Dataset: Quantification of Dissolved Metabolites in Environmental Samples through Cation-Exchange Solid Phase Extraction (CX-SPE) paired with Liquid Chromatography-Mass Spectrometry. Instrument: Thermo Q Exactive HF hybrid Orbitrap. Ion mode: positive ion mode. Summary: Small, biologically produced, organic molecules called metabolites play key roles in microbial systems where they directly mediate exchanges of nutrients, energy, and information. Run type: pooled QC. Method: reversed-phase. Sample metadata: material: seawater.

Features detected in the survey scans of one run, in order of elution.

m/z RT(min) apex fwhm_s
395.400 11.51 5.2e4 3
209.077 11.52 1.0e5 35
222.485 11.53 5.9e4 9
466.411 11.53 5.9e4 4
102.092 11.53 2.1e5 3
94.546 11.53 1.1e5 6
216.097 11.54 1.1e5 31
280.264 11.56 7.5e4 3
562.286 11.56 4.8e4 4
296.971 11.56 3.7e5 362
102.092 11.58 2.2e5 6
386.125 11.59 5.2e4 4
256.264 11.60 4.3e5 3
91.030 11.60 1.3e5 15
95.050 11.61 1.7e5 2
328.300 11.61 4.7e4 26
285.221 11.62 2.0e5 9
336.326 11.63 1.2e5 4
144.138 11.64 5.2e4 46
286.225 11.64 5.2e4 7
225.030 11.65 1.8e5 428
209.037 11.65 5.0e4 200
102.092 11.67 2.1e5 2
209.043 11.68 2.7e5 402
286.942 11.68 2.3e5 366
209.077 11.68 8.8e4 96
340.300 11.68 5.8e4 34
188.563 11.69 2.5e5 5
102.092 11.70 1.9e5 1
95.050 11.70 1.6e5 15
304.691 11.70 5.6e4 32
222.486 11.70 5.6e4 5
154.005 11.71 4.6e4 191
282.279 11.71 6.0e4 3
476.280 11.72 1.0e5 6
324.843 11.72 4.8e4 117
247.013 11.73 6.4e4 341
305.248 11.75 8.6e4 5
102.092 11.77 2.1e5 4
91.030 11.77 1.2e5 8
115.016 11.77 1.6e5 348
188.563 11.78 2.5e5 3
124.041 11.78 8.6e4 8
101.980 11.78 5.7e4 11
480.158 11.79 1.1e5 3
94.546 11.79 1.0e5 4
463.131 11.80 1.1e5 3
485.113 11.80 5.4e4 3
265.253 11.82 7.1e4 5
283.263 11.83 3.4e5 3
102.092 11.84 1.8e5 3
91.030 11.85 1.3e5 13
420.290 11.85 7.0e4 3
102.092 11.87 1.8e5 2
403.306 11.89 1.9e5 3
94.546 11.89 1.1e5 10
171.138 11.90 2.7e5 3
448.364 11.90 1.3e5 3
181.048 11.90 1.4e5 294
111.522 11.91 5.9e4 48
114.017 11.91 2.5e5 368
307.911 11.91 5.7e4 123
102.092 11.92 2.2e5 12
95.050 11.93 1.4e5 4
124.041 11.93 9.1e4 15
282.279 11.94 3.0e5 4
270.279 11.96 1.2e5 4
352.321 11.97 1.4e5 4
130.522 11.98 8.5e4 248
326.306 11.98 7.0e4 4
94.546 11.99 1.1e5 7
95.050 12.00 1.4e5 14
377.248 12.01 1.6e5 3
193.974 12.01 9.7e4 428
382.227 12.01 5.2e4 3
393.220 12.01 4.8e4 3
383.265 12.02 7.8e4 3
200.008 12.02 2.2e5 443
353.121 12.03 7.5e4 3
423.244 12.04 8.3e4 3
183.989 12.04 6.7e4 59
129.555 12.04 4.6e4 57
188.563 12.05 2.3e5 13
326.840 12.06 5.4e4 121
222.486 12.07 5.8e4 11
101.980 12.07 5.9e4 4
451.275 12.08 1.2e5 5
130.533 12.08 2.2e5 242
183.989 12.08 5.7e4 16
222.486 12.10 5.9e4 6
356.316 12.11 1.0e5 4
260.675 12.12 3.1e5 3
359.316 12.12 1.0e5 4
443.269 12.12 8.7e4 4
240.162 12.12 3.0e5 3
367.246 12.13 8.0e4 3
480.100 12.13 6.8e4 7
138.995 12.14 2.4e5 497
222.486 12.15 6.0e4 9
479.096 12.16 1.7e5 9
